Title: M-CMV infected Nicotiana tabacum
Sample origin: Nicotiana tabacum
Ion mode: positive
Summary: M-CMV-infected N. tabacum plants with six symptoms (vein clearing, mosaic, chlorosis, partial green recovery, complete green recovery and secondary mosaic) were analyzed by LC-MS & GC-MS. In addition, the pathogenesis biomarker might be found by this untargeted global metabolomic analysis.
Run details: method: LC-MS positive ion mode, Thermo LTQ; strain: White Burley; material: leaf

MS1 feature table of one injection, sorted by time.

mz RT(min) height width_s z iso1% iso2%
189.2 1.04 4.1e4 2 - - -
192.1 1.06 3.6e4 3 - - -
238.2 1.06 2.7e4 4 - - -
194.2 1.06 2.0e4 2 - - -
134.0 1.06 1.6e4 5 - - -
245.2 1.07 2.0e4 2 - - -
295.9 1.07 1.9e4 7 - - -
338.2 1.09 7.4e4 2 - - -
448.0 1.09 3.9e4 2 - - -
242.9 1.09 3.5e4 2 - - -
559.9 1.09 1.3e4 1 - - -
284.2 1.09 3.0e4 2 1 31 -
316.1 1.09 1.6e4 2 - - -
130.1 1.10 4.8e4 2 - - -
296.2 1.10 4.8e4 3 - - -
222.0 1.10 4.5e4 2 - - -
427.0 1.10 4.1e4 2 1 26 -
221.3 1.10 2.0e4 2 - - -
392.0 1.11 4.2e4 2 - - -
391.2 1.11 3.4e4 4 - - -
263.2 1.11 1.6e4 1 - - -
415.2 1.12 3.1e4 3 - - -
476.0 1.12 2.7e4 2 1 34 -
175.1 1.12 2.6e4 3 - - -
609.4 1.12 2.1e4 3 1 54 -
509.9 1.12 1.9e4 2 - - -
225.9 1.12 7.7e4 2 - - -
430.9 1.12 6.0e4 2 - - -
510.9 1.12 3.8e4 2 - - -
303.3 1.12 3.2e4 3 - - -
107.1 1.12 2.4e4 2 - - -
402.3 1.12 2.2e4 2 - - -
657.4 1.12 2.2e4 2 - - -
513.2 1.12 1.9e4 2 - - -
663.9 1.12 1.4e4 2 1 47 -
124.1 1.13 6.7e4 2 - - -
302.2 1.13 1.4e4 4 - - -
206.2 1.14 6.2e4 3 - - -
261.3 1.14 2.2e4 2 - - -
142.2 1.14 1.9e4 3 - - -
